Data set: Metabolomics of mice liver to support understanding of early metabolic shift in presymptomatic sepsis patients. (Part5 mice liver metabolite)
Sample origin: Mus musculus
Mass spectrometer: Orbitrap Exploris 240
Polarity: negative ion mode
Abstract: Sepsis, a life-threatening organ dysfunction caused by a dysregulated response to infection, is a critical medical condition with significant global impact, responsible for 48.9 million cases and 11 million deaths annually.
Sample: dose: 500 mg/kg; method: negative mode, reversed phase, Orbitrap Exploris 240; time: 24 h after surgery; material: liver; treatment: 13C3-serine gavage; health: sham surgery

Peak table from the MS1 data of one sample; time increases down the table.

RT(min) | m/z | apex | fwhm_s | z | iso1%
0.03 | 102.949 | 1.4e5 | 3 | - | -
0.05 | 347.832 | 7.3e4 | 12 | - | -
0.06 | 349.829 | 7.3e4 | 10 | - | -
0.13 | 201.889 | 2.2e5 | 11 | - | -
0.13 | 219.845 | 1.7e5 | 10 | - | -
0.13 | 203.886 | 1.2e5 | 10 | - | -
0.13 | 148.879 | 8.6e4 | 9 | - | -
0.14 | 163.847 | 1.8e5 | 8 | - | -
0.14 | 221.843 | 1.1e5 | 11 | - | -
0.14 | 150.983 | 8.7e4 | 31 | - | -
0.14 | 224.895 | 6.8e4 | 11 | - | -
0.14 | 197.808 | 6.6e4 | 7 | - | -
0.14 | 122.894 | 6.3e4 | 12 | - | -
0.14 | 143.884 | 5.5e4 | 11 | - | -
0.14 | 265.851 | 5.0e4 | 10 | - | -
0.16 | 161.850 | 1.6e5 | 8 | - | -
0.16 | 209.834 | 1.3e5 | 10 | - | -
0.16 | 189.870 | 1.0e5 | 9 | - | -
0.16 | 213.873 | 7.6e4 | 9 | - | -
0.16 | 136.902 | 5.1e4 | 7 | - | -
0.16 | 228.846 | 4.6e4 | 8 | - | -
0.17 | 219.863 | 1.4e5 | 10 | - | -
0.17 | 129.867 | 1.4e5 | 9 | - | -
0.17 | 187.874 | 1.4e5 | 9 | - | -
0.17 | 123.878 | 8.1e4 | 11 | - | -
0.17 | 238.875 | 7.0e4 | 10 | - | -
0.17 | 195.811 | 6.9e4 | 8 | - | -
0.17 | 234.924 | 6.8e4 | 13 | - | -
0.17 | 159.897 | 6.2e4 | 11 | - | -
0.18 | 123.902 | 1.7e5 | 10 | - | -
0.18 | 169.925 | 1.1e5 | 13 | - | -
0.18 | 252.916 | 7.3e4 | 11 | - | -
0.19 | 152.979 | 2.0e5 | 21 | - | -
0.19 | 98.907 | 1.9e5 | 3 | - | -
0.20 | 348.859 | 2.3e5 | 52 | - | -
0.20 | 91.912 | 1.1e5 | 11 | - | -
0.22 | 511.793 | 2.6e5 | 11 | 1 | 20
0.22 | 465.787 | 2.1e5 | 49 | 1 | 33
0.22 | 274.859 | 9.4e4 | 50 | 1 | 18
0.22 | 654.720 | 6.7e4 | 10 | 1 | 40
0.22 | 525.808 | 4.8e4 | 10 | - | -
0.22 | 509.797 | 4.5e4 | 8 | - | -
0.23 | 326.830 | 2.7e5 | 8 | - | -
0.23 | 349.868 | 1.2e5 | 8 | 1 | 16
0.23 | 453.786 | 9.9e4 | 30 | - | -
0.23 | 262.858 | 9.4e4 | 6 | - | -
0.23 | 408.789 | 8.3e4 | 7 | - | -
0.23 | 232.931 | 6.9e4 | 52 | - | -
0.23 | 306.829 | 5.5e4 | 8 | - | -
0.23 | 599.717 | 5.2e4 | 6 | - | -
0.23 | 322.880 | 5.1e4 | 6 | - | -
0.23 | 142.897 | 4.6e4 | 12 | - | -
0.24 | 136.910 | 2.4e5 | 10 | - | -
0.24 | 344.866 | 2.4e5 | 21 | 1 | 15
0.24 | 656.715 | 2.4e5 | 10 | 1 | 31
0.24 | 239.903 | 2.3e5 | 34 | - | -
0.24 | 308.864 | 2.1e5 | 7 | - | -
0.24 | 144.943 | 1.8e5 | 10 | - | -
0.24 | 494.790 | 1.6e5 | 8 | 1 | 28
0.24 | 100.905 | 1.3e5 | 8 | - | -
0.24 | 554.720 | 1.2e5 | 7 | 1 | 25
0.24 | 482.790 | 1.1e5 | 7 | 1 | 21
0.24 | 188.933 | 1.0e5 | 10 | - | -
0.24 | 335.862 | 9.4e4 | 6 | - | -
0.24 | 138.907 | 9.3e4 | 9 | - | -
0.24 | 334.864 | 9.2e4 | 6 | - | -
0.24 | 148.919 | 8.7e4 | 10 | - | -
0.24 | 145.941 | 8.6e4 | 17 | - | -
0.24 | 334.880 | 8.4e4 | 13 | - | -
0.24 | 362.875 | 8.3e4 | 30 | 1 | 30
0.24 | 188.942 | 7.8e4 | 10 | - | -
0.24 | 121.913 | 7.4e4 | 11 | - | -
0.24 | 92.920 | 6.7e4 | 6 | - | -
0.24 | 100.904 | 6.5e4 | 8 | - | -
0.24 | 184.957 | 6.5e4 | 14 | - | -
0.24 | 280.869 | 6.2e4 | 7 | - | -
0.24 | 147.939 | 6.1e4 | 9 | - | -
0.24 | 163.929 | 5.6e4 | 9 | - | -
0.24 | 189.932 | 5.5e4 | 17 | - | -
0.24 | 340.854 | 5.1e4 | 11 | - | -
0.24 | 203.906 | 4.9e4 | 9 | - | -
0.24 | 321.872 | 4.8e4 | 9 | - | -
0.25 | 307.856 | 2.4e5 | 49 | - | -
0.25 | 126.881 | 1.3e5 | 18 | - | -
0.25 | 328.827 | 8.9e4 | 8 | - | -
0.25 | 611.718 | 8.9e4 | 8 | 1 | 36
0.25 | 498.785 | 8.3e4 | 49 | - | -
0.25 | 298.835 | 8.0e4 | 8 | - | -
0.25 | 330.887 | 7.9e4 | 10 | - | -
0.25 | 159.887 | 7.2e4 | 16 | - | -
0.25 | 316.870 | 5.5e4 | 6 | - | -
0.25 | 100.953 | 5.1e4 | 13 | - | -
0.25 | 212.882 | 5.1e4 | 23 | - | -
0.25 | 142.947 | 5.0e4 | 33 | - | -
0.25 | 339.838 | 4.9e4 | 15 | - | -
0.25 | 263.866 | 4.9e4 | 48 | - | -
0.26 | 182.897 | 1.2e5 | 13 | - | -
0.26 | 207.919 | 6.6e4 | 9 | - | -
0.26 | 161.885 | 4.8e4 | 14 | - | -
0.26 | 153.900 | 4.7e4 | 19 | - | -
0.26 | 255.770 | 4.6e4 | 16 | - | -
0.27 | 197.940 | 9.2e4 | 43 | - | -
0.27 | 138.860 | 7.6e4 | 23 | - | -
0.27 | 147.942 | 6.2e4 | 11 | - | -
0.27 | 342.871 | 5.4e4 | 13 | - | -
0.27 | 252.830 | 5.2e4 | 9 | - | -
0.27 | 270.866 | 5.1e4 | 11 | - | -
0.29 | 197.890 | 6.1e4 | 19 | - | -
0.30 | 154.947 | 1.5e5 | 51 | - | -
0.30 | 416.797 | 9.5e4 | 21 | - | -
0.31 | 234.761 | 1.2e5 | 17 | - | -
0.31 | 334.838 | 1.1e5 | 29 | - | -
0.31 | 178.880 | 7.8e4 | 23 | - | -
0.31 | 316.801 | 4.5e4 | 11 | - | -
0.32 | 230.766 | 1.1e5 | 14 | - | -
0.32 | 210.885 | 7.4e4 | 22 | - | -
0.33 | 232.764 | 1.9e5 | 16 | - | -
0.33 | 461.795 | 1.3e5 | 47 | - | -
0.33 | 159.869 | 1.2e5 | 23 | - | -
0.34 | 170.941 | 2.7e5 | 53 | - | -
0.36 | 200.933 | 6.7e4 | 43 | - | -
0.36 | 199.936 | 6.1e4 | 39 | - | -
0.40 | 196.941 | 1.0e5 | 42 | - | -
0.48 | 463.794 | 1.1e5 | 45 | - | -
0.56 | 103.920 | 5.9e4 | 39 | - | -
0.57 | 199.899 | 2.5e5 | 44 | - | -
0.57 | 116.928 | 1.9e5 | 11 | - | -
0.57 | 153.913 | 1.9e5 | 43 | - | -
0.57 | 315.864 | 1.0e5 | 43 | - | -
0.57 | 169.907 | 7.8e4 | 43 | - | -
0.57 | 125.899 | 6.0e4 | 37 | - | -
0.68 | 117.936 | 4.7e4 | 37 | - | -
0.73 | 116.929 | 2.1e5 | 9 | - | -
0.74 | 238.875 | 1.2e5 | 31 | - | -
0.74 | 151.897 | 5.0e4 | 40 | - | -
0.76 | 221.842 | 1.1e5 | 42 | - | -
0.78 | 116.928 | 2.1e5 | 4 | - | -
0.87 | 223.902 | 1.6e5 | 39 | - | -
0.88 | 187.874 | 2.1e5 | 37 | - | -
0.88 | 219.863 | 1.9e5 | 36 | - | -
0.88 | 129.867 | 1.5e5 | 35 | - | -
0.88 | 129.936 | 1.4e5 | 19 | - | -
0.88 | 189.871 | 1.4e5 | 33 | - | -
0.88 | 133.907 | 1.3e5 | 43 | - | -
0.88 | 213.873 | 1.0e5 | 32 | - | -
0.88 | 148.879 | 8.8e4 | 32 | - | -
0.88 | 123.878 | 8.5e4 | 36 | - | -
0.88 | 252.916 | 8.5e4 | 34 | - | -
0.88 | 352.853 | 7.5e4 | 52 | - | -
0.88 | 144.923 | 7.4e4 | 27 | - | -
0.88 | 210.879 | 7.0e4 | 15 | - | -
0.88 | 173.926 | 6.7e4 | 21 | - | -
0.88 | 145.881 | 6.3e4 | 37 | - | -
0.88 | 242.888 | 5.9e4 | 32 | - | -
0.88 | 103.920 | 5.2e4 | 7 | - | -
0.88 | 171.879 | 4.5e4 | 33 | - | -
0.89 | 163.847 | 1.8e5 | 30 | - | -
0.89 | 161.850 | 1.7e5 | 32 | - | -
0.89 | 143.884 | 9.3e4 | 37 | - | -
0.89 | 293.885 | 8.3e4 | 21 | - | -
0.89 | 275.919 | 7.9e4 | 29 | - | -
0.89 | 265.890 | 7.7e4 | 20 | - | -
0.89 | 155.910 | 6.5e4 | 40 | - | -
0.89 | 165.844 | 6.4e4 | 30 | - | -
0.89 | 240.872 | 5.8e4 | 24 | - | -
0.89 | 228.846 | 5.7e4 | 27 | - | -
0.89 | 283.856 | 5.5e4 | 16 | - | -
0.89 | 141.913 | 5.5e4 | 37 | - | -
0.89 | 122.894 | 5.4e4 | 40 | - | -
0.89 | 136.902 | 4.9e4 | 39 | - | -
0.90 | 237.930 | 5.9e4 | 25 | - | -
0.90 | 161.926 | 5.7e4 | 35 | - | -
0.91 | 162.839 | 2.8e5 | 5 | - | -
0.91 | 229.874 | 2.6e5 | 58 | - | -
0.91 | 160.842 | 2.6e5 | 6 | - | -
0.91 | 136.910 | 2.2e5 | 5 | - | -
0.91 | 344.866 | 2.0e5 | 6 | 1 | 13
0.91 | 170.871 | 1.7e5 | 6 | - | -
0.91 | 172.868 | 1.4e5 | 5 | - | -
0.91 | 334.838 | 1.3e5 | 5 | 1 | 15
0.91 | 326.830 | 9.9e4 | 5 | - | -
0.91 | 187.861 | 9.9e4 | 5 | - | -
0.91 | 164.836 | 9.2e4 | 5 | - | -
0.91 | 153.900 | 8.0e4 | 5 | - | -
0.91 | 138.907 | 7.9e4 | 5 | - | -
0.91 | 210.885 | 6.9e4 | 5 | - | -
0.91 | 246.965 | 6.6e4 | 7 | - | -
0.91 | 189.858 | 5.6e4 | 5 | - | -
0.91 | 215.926 | 5.6e4 | 5 | - | -
0.91 | 185.845 | 5.4e4 | 5 | - | -
0.91 | 92.920 | 5.3e4 | 5 | - | -
0.91 | 163.929 | 5.2e4 | 5 | - | -
0.91 | 248.887 | 5.2e4 | 5 | - | -
0.91 | 285.909 | 5.1e4 | 10 | - | -
0.91 | 141.868 | 4.7e4 | 8 | - | -
0.91 | 193.877 | 4.6e4 | 5 | - | -
0.92 | 126.881 | 1.9e5 | 5 | - | -
0.92 | 219.845 | 1.7e5 | 42 | - | -
0.92 | 128.878 | 1.1e5 | 5 | - | -
0.92 | 183.848 | 8.4e4 | 6 | - | -
0.92 | 212.882 | 5.1e4 | 5 | - | -
0.96 | 209.834 | 1.5e5 | 32 | - | -
0.96 | 231.871 | 1.0e5 | 58 | - | -
0.96 | 197.808 | 6.1e4 | 11 | - | -
0.96 | 195.811 | 4.8e4 | 10 | - | -
0.97 | 145.941 | 5.1e4 | 8 | - | -
0.98 | 255.822 | 5.2e4 | 32 | - | -
0.99 | 248.904 | 1.2e5 | 35 | - | -
0.99 | 220.909 | 9.4e4 | 34 | - | -
0.99 | 157.863 | 4.7e4 | 33 | - | -
1.00 | 163.941 | 3.3e5 | 54 | - | -
1.00 | 179.936 | 2.2e5 | 53 | - | -
1.00 | 233.931 | 2.0e5 | 56 | - | -
1.00 | 129.936 | 1.9e5 | 6 | - | -
1.00 | 275.906 | 1.6e5 | 4 | - | -
1.00 | 143.935 | 1.5e5 | 61 | - | -
1.00 | 303.913 | 9.0e4 | 23 | - | -
1.00 | 173.926 | 8.1e4 | 6 | - | -
1.00 | 312.917 | 6.4e4 | 3 | - | -
1.00 | 205.936 | 5.8e4 | 50 | - | -
1.02 | 402.917 | 3.3e5 | 3 | 1 | 26
1.02 | 312.903 | 3.0e5 | 2 | - | -
1.02 | 131.984 | 2.5e5 | 3 | - | -
1.02 | 386.939 | 2.3e5 | 3 | - | -
1.02 | 314.900 | 2.1e5 | 2 | - | -
1.02 | 418.891 | 1.5e5 | 3 | 1 | 27
1.02 | 289.949 | 1.4e5 | 3 | 1 | 23
1.02 | 325.881 | 1.4e5 | 3 | - | -
1.02 | 294.880 | 1.3e5 | 3 | - | -
1.02 | 316.899 | 1.3e5 | 2 | - | -
1.02 | 110.943 | 1.2e5 | 3 | - | -
1.02 | 276.876 | 1.1e5 | 2 | 1 | 24
1.02 | 154.933 | 1.1e5 | 3 | - | -
1.02 | 144.904 | 1.1e5 | 3 | - | -
1.02 | 387.940 | 1.1e5 | 3 | - | -
1.02 | 516.898 | 1.1e5 | 3 | - | -
1.02 | 388.937 | 1.0e5 | 3 | 1 | 34
1.02 | 320.886 | 9.8e4 | 4 | - | -
1.02 | 340.946 | 9.6e4 | 3 | 1 | 28
1.02 | 116.986 | 9.1e4 | 3 | - | -
1.02 | 115.989 | 8.6e4 | 3 | - | -
1.02 | 434.867 | 8.4e4 | 3 | 1 | 21
1.02 | 102.989 | 8.0e4 | 3 | - | -
1.02 | 178.949 | 7.5e4 | 3 | - | -
1.02 | 532.874 | 7.1e4 | 3 | - | -
1.02 | 244.964 | 7.1e4 | 3 | - | -
1.02 | 156.930 | 7.1e4 | 2 | - | -
1.02 | 262.930 | 7.0e4 | 3 | - | -
1.02 | 188.894 | 7.0e4 | 3 | - | -
1.02 | 100.914 | 6.7e4 | 3 | - | -
1.02 | 112.940 | 6.3e4 | 3 | - | -
1.02 | 190.891 | 5.9e4 | 3 | - | -
1.02 | 296.877 | 5.9e4 | 3 | - | -
1.02 | 260.919 | 5.8e4 | 3 | - | -
1.02 | 389.887 | 5.7e4 | 3 | - | -
1.02 | 102.911 | 5.7e4 | 3 | - | -
1.02 | 500.920 | 5.2e4 | 3 | - | -
1.02 | 117.936 | 5.1e4 | 18 | - | -
1.02 | 548.848 | 4.7e4 | 3 | - | -
1.03 | 136.872 | 2.5e5 | 3 | - | -
1.03 | 134.875 | 2.0e5 | 3 | - | -
1.03 | 180.862 | 1.3e5 | 3 | - | -
1.03 | 178.865 | 9.4e4 | 3 | - | -
1.03 | 182.860 | 6.5e4 | 3 | - | -
1.03 | 138.869 | 4.8e4 | 3 | - | -
1.04 | 168.836 | 2.4e5 | 2 | - | -
1.04 | 172.830 | 2.1e5 | 2 | - | -
1.04 | 236.930 | 1.2e5 | 56 | - | -
1.04 | 85.947 | 6.4e4 | 6 | - | -
1.04 | 103.920 | 6.3e4 | 9 | - | -
1.05 | 343.994 | 7.7e4 | 3 | - | -
1.05 | 152.978 | 6.5e4 | 2 | - | -
1.06 | 84.991 | 1.0e5 | 3 | - | -
1.06 | 226.966 | 5.3e4 | 6 | - | -
1.07 | 131.083 | 3.0e5 | 3 | - | -
1.09 | 229.060 | 3.4e5 | 2 | - | -
1.09 | 176.936 | 3.3e5 | 3 | - | -
1.09 | 130.958 | 3.2e5 | 3 | - | -
1.09 | 194.947 | 2.2e5 | 3 | - | -
1.09 | 121.913 | 2.1e5 | 2 | - | -
1.09 | 232.130 | 1.5e5 | 3 | - | -
1.09 | 98.974 | 1.2e5 | 3 | - | -
1.09 | 196.895 | 9.5e4 | 5 | - | -
1.09 | 258.916 | 9.2e4 | 3 | - | -
1.09 | 344.853 | 7.3e4 | 3 | - | -
1.09 | 202.120 | 6.9e4 | 3 | - | -
1.09 | 198.945 | 6.9e4 | 3 | - | -
1.09 | 426.839 | 5.8e4 | 2 | - | -
1.10 | 140.012 | 1.5e5 | 3 | - | -
1.11 | 333.059 | 9.0e4 | 5 | - | -
1.11 | 258.039 | 8.4e4 | 3 | - | -
1.11 | 289.033 | 4.8e4 | 3 | - | -
1.12 | 181.966 | 3.3e5 | 2 | - | -
1.12 | 209.834 | 3.2e5 | 2 | - | -
1.12 | 216.135 | 3.2e5 | 4 | - | -
1.12 | 125.873 | 3.1e5 | 3 | - | -
1.12 | 96.960 | 2.8e5 | 9 | - | -
1.12 | 171.006 | 1.9e5 | 3 | - | -
1.12 | 325.082 | 1.3e5 | 3 | - | -
1.12 | 244.963 | 1.2e5 | 2 | - | -
1.12 | 260.125 | 1.1e5 | 3 | - | -
1.12 | 116.035 | 5.4e4 | 3 | - | -
1.13 | 257.819 | 3.3e5 | 3 | - | -
1.13 | 127.870 | 2.0e5 | 3 | - | -
1.13 | 225.062 | 2.0e5 | 3 | - | -
1.13 | 79.957 | 1.9e5 | 3 | - | -
1.13 | 88.040 | 1.7e5 | 5 | - | -
1.13 | 191.995 | 1.3e5 | 3 | - | -
1.13 | 99.009 | 1.2e5 | 3 | - | -
1.13 | 115.004 | 1.1e5 | 4 | - | -
1.13 | 201.071 | 1.1e5 | 10 | - | -
1.13 | 215.869 | 1.1e5 | 3 | - | -
1.13 | 179.056 | 8.9e4 | 3 | - | -
1.13 | 113.036 | 8.6e4 | 3 | - | -
1.13 | 203.074 | 8.1e4 | 7 | - | -
1.13 | 138.860 | 7.3e4 | 7 | - | -
1.13 | 217.866 | 6.6e4 | 3 | - | -
1.13 | 107.045 | 5.2e4 | 3 | - | -
1.14 | 87.009 | 2.5e5 | 5 | - | -
1.14 | 180.813 | 1.8e5 | 2 | - | -
1.14 | 176.817 | 1.6e5 | 3 | - | -
1.14 | 269.938 | 1.6e5 | 3 | - | -
1.14 | 300.049 | 1.6e5 | 3 | - | -
1.14 | 221.984 | 1.2e5 | 3 | - | -
1.14 | 254.034 | 1.1e5 | 3 | - | -
1.14 | 246.146 | 9.7e4 | 4 | - | -
1.15 | 191.067 | 3.0e5 | 3 | - | -
1.15 | 209.030 | 2.6e5 | 4 | - | -
1.15 | 310.941 | 1.2e5 | 3 | - | -
1.15 | 207.924 | 9.6e4 | 3 | - | -
1.15 | 155.937 | 8.0e4 | 3 | - | -
1.15 | 159.947 | 5.8e4 | 7 | - | -
1.15 | 113.942 | 5.6e4 | 7 | - | -
1.16 | 129.936 | 3.4e5 | 7 | - | -
1.16 | 142.944 | 3.0e5 | 7 | - | -
1.16 | 218.078 | 2.9e5 | 3 | 1 | 21
1.16 | 221.903 | 2.1e5 | 3 | - | -
1.16 | 177.913 | 1.8e5 | 3 | - | -
1.16 | 205.035 | 1.7e5 | 8 | - | -
1.16 | 233.971 | 1.5e5 | 3 | - | -
1.16 | 158.931 | 1.5e5 | 5 | - | -
1.16 | 85.947 | 1.2e5 | 5 | - | -
1.16 | 274.974 | 1.1e5 | 3 | - | -
1.16 | 362.875 | 9.3e4 | 9 | - | -
1.16 | 122.976 | 9.2e4 | 5 | - | -
1.16 | 203.937 | 8.4e4 | 5 | - | -
1.16 | 140.986 | 7.8e4 | 5 | - | -
1.16 | 299.919 | 7.0e4 | 6 | - | -
1.16 | 390.871 | 6.7e4 | 7 | - | -
1.16 | 142.937 | 6.6e4 | 3 | - | -
1.16 | 223.900 | 5.9e4 | 5 | - | -
1.16 | 108.012 | 5.9e4 | 3 | - | -
1.17 | 558.065 | 3.4e5 | 7 | 1 | 23
1.17 | 161.057 | 2.3e5 | 3 | - | -
1.17 | 201.051 | 1.8e5 | 2 | - | -
1.17 | 133.014 | 9.5e4 | 7 | - | -
1.17 | 241.094 | 6.3e4 | 5 | - | -
1.18 | 289.974 | 2.5e5 | 3 | - | -
1.18 | 274.141 | 1.9e5 | 5 | - | -
1.18 | 576.076 | 1.4e5 | 3 | - | -
1.18 | 248.922 | 1.2e5 | 3 | - | -
1.18 | 244.987 | 1.1e5 | 3 | - | -
1.18 | 285.990 | 1.1e5 | 3 | - | -
1.20 | 258.979 | 2.8e5 | 3 | - | -
1.20 | 225.099 | 1.9e5 | 3 | - | -
1.20 | 159.030 | 1.0e5 | 3 | - | -
1.20 | 217.976 | 8.6e4 | 3 | - | -
1.21 | 131.083 | 3.1e5 | 3 | - | -
1.21 | 298.114 | 2.9e5 | 3 | - | -
1.21 | 163.025 | 2.4e5 | 3 | - | -
1.21 | 325.125 | 1.8e5 | 3 | - | -
1.22 | 75.009 | 2.7e5 | 4 | - | -
1.22 | 116.929 | 2.1e5 | 15 | - | -
1.22 | 171.041 | 1.4e5 | 3 | - | -
1.22 | 242.052 | 1.1e5 | 5 | - | -
1.22 | 184.073 | 6.4e4 | 3 | - | -
1.23 | 291.049 | 3.4e5 | 3 | - | -
1.23 | 246.073 | 3.2e5 | 3 | - | -
1.23 | 152.996 | 2.9e5 | 3 | - | -
1.23 | 370.114 | 2.3e5 | 2 | - | -
1.23 | 131.035 | 2.2e5 | 4 | - | -
1.23 | 245.971 | 2.0e5 | 3 | - | -
1.23 | 286.974 | 1.9e5 | 3 | - | -
1.23 | 259.105 | 1.8e5 | 5 | - | -
1.23 | 149.046 | 1.7e5 | 5 | - | -
1.23 | 182.066 | 1.6e5 | 3 | - | -
1.23 | 379.021 | 1.5e5 | 3 | - | -
1.23 | 275.125 | 1.5e5 | 2 | - | -
1.23 | 323.979 | 1.4e5 | 5 | - | -
1.23 | 85.030 | 1.3e5 | 5 | - | -
1.23 | 211.001 | 1.2e5 | 3 | - | -
1.23 | 370.026 | 1.2e5 | 2 | - | -
1.23 | 277.033 | 1.2e5 | 3 | - | -
1.23 | 326.109 | 8.4e4 | 3 | - | -
1.23 | 546.173 | 7.0e4 | 2 | - | -
1.23 | 167.952 | 6.6e4 | 3 | - | -
1.23 | 278.981 | 5.2e4 | 3 | - | -
1.24 | 135.030 | 1.9e5 | 5 | - | -
1.24 | 300.040 | 1.7e5 | 3 | - | -
1.24 | 273.979 | 1.7e5 | 3 | - | -
